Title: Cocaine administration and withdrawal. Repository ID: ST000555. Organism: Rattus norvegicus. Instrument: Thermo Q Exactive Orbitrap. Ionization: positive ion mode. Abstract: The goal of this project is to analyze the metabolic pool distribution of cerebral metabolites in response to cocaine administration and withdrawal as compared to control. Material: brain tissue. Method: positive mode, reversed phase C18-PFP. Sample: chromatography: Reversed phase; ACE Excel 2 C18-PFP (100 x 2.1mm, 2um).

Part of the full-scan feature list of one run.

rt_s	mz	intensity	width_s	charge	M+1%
331	334.1	3.2e4	2	-	-
331	429.4	2.9e4	6	-	-
332	680.4	4.2e4	3	-	-
332	657.3	3.0e4	7	-	-
332	544.4	6.8e4	3	-	-
332	680.1	4.6e4	2	-	-
332	341.3	3.0e4	15	-	-
333	316.3	8.5e4	3	-	-
333	300.4	7.8e4	3	-	-
333	677.5	6.2e4	2	-	-
333	303.3	4.9e4	2	-	-
333	319.6	4.5e4	3	-	-
333	658.4	2.9e4	7	-	-
333	325.3	1.1e5	3	-	-
333	317.3	9.2e4	2	-	-
333	355.3	8.6e4	2	-	-
333	326.3	6.1e4	2	1	35
333	301.3	6.0e4	4	-	-
333	692.4	5.5e4	7	-	-
333	638.3	5.2e4	4	1	47
333	359.3	5.1e4	2	-	-
333	678.2	5.0e4	4	1	65
333	318.3	4.7e4	4	-	-
333	693.3	4.7e4	3	1	62
333	583.8	4.3e4	3	-	-
333	357.3	3.6e4	3	-	-
333	690.3	3.3e4	6	-	-
333	865.0	2.9e4	6	-	-
333	621.6	2.8e4	8	-	-
333	681.5	2.7e4	6	-	-
333	436.3	2.6e4	5	-	-
333	641.3	5.0e4	3	-	-
333	796.5	3.5e4	6	-	-
333	434.2	2.9e4	9	-	-
334	422.1	8.7e4	3	1	27
334	510.3	3.2e4	4	-	-
334	288.2	2.9e4	4	-	-
334	95.5	2.8e4	2	-	-
334	335.3	6.7e4	3	-	-
334	296.3	5.7e4	3	-	-
334	333.2	4.9e4	3	-	-
335	427.3	5.5e4	3	-	-
335	364.3	2.8e4	4	-	-
335	288.8	3.4e4	7	-	-
335	433.3	2.8e4	5	-	-
335	642.9	2.8e4	4	-	-
336	456.3	5.1e4	3	-	-
336	461.4	3.7e4	5	-	-
337	256.3	5.3e4	4	-	-
337	398.2	4.7e4	4	-	-
337	567.2	4.0e4	6	1	44
337	562.5	3.8e4	2	-	-
337	403.4	3.7e4	5	1	44
337	344.2	1.1e5	3	-	-
337	346.2	8.6e4	4	-	-
337	351.3	8.2e4	2	-	-
337	345.0	8.0e4	3	-	-
337	565.3	7.4e4	3	1	53
337	563.3	6.0e4	3	-	-
337	336.5	5.7e4	3	-	-
337	538.1	5.1e4	5	-	-
337	713.3	5.0e4	2	1	36
337	547.4	4.8e4	3	-	-
337	340.4	4.0e4	2	-	-
337	564.3	3.9e4	3	-	-
337	553.3	3.7e4	3	-	-
337	479.2	3.6e4	3	-	-
337	472.4	3.4e4	4	-	-
337	905.9	3.2e4	7	1	58
337	476.4	3.2e4	4	-	-
337	647.5	3.1e4	4	-	-
337	800.8	3.1e4	2	-	-
337	717.3	2.9e4	5	-	-
337	552.6	2.8e4	3	-	-
338	648.6	7.8e4	3	-	-
338	352.4	5.7e4	3	-	-
338	738.3	4.8e4	3	1	51
338	780.3	3.9e4	3	-	-
338	612.5	3.8e4	8	-	-
338	653.5	3.6e4	4	-	-
338	478.9	3.3e4	8	-	-
338	752.1	3.3e4	3	-	-
338	886.5	2.9e4	7	-	-
338	687.6	2.9e4	4	1	53
338	882.8	2.8e4	11	-	-
338	656.3	2.7e4	15	-	-
338	342.3	6.6e4	3	-	-
338	708.4	6.3e4	5	1	61
338	341.1	4.9e4	3	-	-
338	878.8	4.3e4	7	1	69
338	614.5	4.0e4	6	-	-
338	357.0	3.7e4	3	-	-
338	694.3	3.1e4	8	-	-
338	710.3	3.1e4	6	-	-
338	711.3	3.0e4	2	-	-
338	682.3	2.7e4	10	-	-
338	299.3	2.7e4	10	-	-
339	664.6	3.0e4	10	-	-
339	707.8	2.9e4	4	-	-
339	305.3	7.4e4	2	-	-
339	361.2	5.7e4	3	-	-
339	897.9	4.8e4	4	-	-
339	464.4	3.2e4	3	-	-
339	662.7	2.9e4	6	-	-
339	758.7	2.7e4	5	-	-
340	733.7	6.7e4	4	-	-
340	900.5	3.6e4	11	-	-
340	96.1	8.9e4	8	-	-
340	861.5	4.0e4	12	-	-
341	608.4	1.1e5	28	-	-
341	616.4	5.6e4	2	-	-
341	733.1	2.8e4	5	-	-
341	339.3	6.4e4	3	-	-
341	591.4	5.3e4	4	-	-
341	617.2	4.8e4	4	-	-
341	641.8	4.8e4	3	-	-
341	615.4	4.7e4	4	-	-
341	613.6	4.5e4	5	-	-
341	367.1	4.1e4	4	-	-
341	618.8	3.9e4	3	-	-
341	298.2	3.6e4	3	-	-
341	490.7	3.6e4	2	-	-
341	584.4	3.5e4	3	-	-
341	303.3	3.3e4	4	-	-
341	715.8	3.2e4	2	-	-
341	784.1	3.1e4	4	-	-
341	546.8	3.0e4	5	-	-
341	515.3	2.9e4	4	-	-
341	948.6	2.7e4	9	-	-
341	524.4	2.7e4	6	-	-
341	281.3	2.7e4	11	-	-
342	331.3	5.9e4	2	-	-
342	615.9	4.2e4	3	-	-
342	618.1	3.6e4	4	-	-
342	502.8	3.1e4	6	-	-
342	758.4	2.9e4	15	-	-
342	601.6	2.9e4	3	-	-
342	365.3	2.9e4	7	-	-
342	717.6	2.7e4	4	-	-
342	548.1	3.9e4	3	-	-
342	314.3	3.1e4	13	-	-
343	366.4	3.8e4	4	-	-
343	653.5	2.9e4	3	-	-
343	808.9	3.6e4	5	-	-
343	289.0	2.7e4	3	-	-
343	362.2	2.7e4	9	-	-
343	721.2	1.1e5	3	1	42
343	381.4	5.6e4	5	-	-
343	797.6	4.6e4	6	-	-
343	361.2	4.4e4	5	-	-
343	95.7	3.1e4	7	-	-
343	720.6	2.8e4	5	-	-
344	160.3	5.6e4	10	-	-
344	308.3	3.5e4	6	-	-
344	268.5	3.0e4	9	-	-
345	288.6	4.7e4	7	-	-
345	300.2	9.2e4	3	-	-
345	315.1	8.1e4	3	1	31
345	363.2	4.2e4	4	-	-
345	301.3	3.7e4	6	-	-
345	324.2	3.2e4	3	-	-
345	299.4	2.9e4	4	-	-
346	283.3	2.9e4	4	-	-
346	282.6	5.9e4	11	-	-
347	157.2	3.7e4	17	-	-
347	462.4	3.2e4	6	-	-
347	274.3	3.0e4	11	-	-
348	609.4	7.3e4	17	-	-
348	203.1	4.1e4	23	-	-
348	368.7	2.9e4	3	-	-
348	872.5	9.0e4	21	1	59
348	632.3	8.8e4	3	1	56
348	922.5	4.9e4	8	-	-
348	597.5	3.7e4	4	-	-
348	716.4	3.3e4	12	-	-
348	589.4	3.0e4	6	-	-
348	635.5	2.9e4	3	-	-
348	675.4	2.8e4	7	-	-
348	375.0	8.2e4	2	-	-
348	408.4	6.5e4	3	-	-
348	598.6	6.4e4	3	-	-
348	860.5	5.1e4	17	-	-
348	806.7	4.2e4	5	-	-
348	582.2	4.0e4	5	-	-
348	647.6	3.5e4	6	-	-
348	654.0	3.4e4	9	1	66
348	461.3	3.1e4	3	-	-
348	887.4	2.9e4	15	-	-
348	256.3	2.9e4	13	-	-
348	626.4	2.8e4	7	-	-
348	466.5	2.8e4	5	-	-
348	640.5	2.8e4	8	-	-
348	570.2	2.7e4	5	-	-
349	881.8	5.4e4	5	-	-
349	405.5	5.0e4	4	-	-
349	600.9	4.9e4	2	-	-
349	592.4	4.7e4	4	-	-
349	284.4	4.6e4	3	-	-
349	607.5	4.1e4	20	-	-
349	634.3	3.5e4	4	-	-
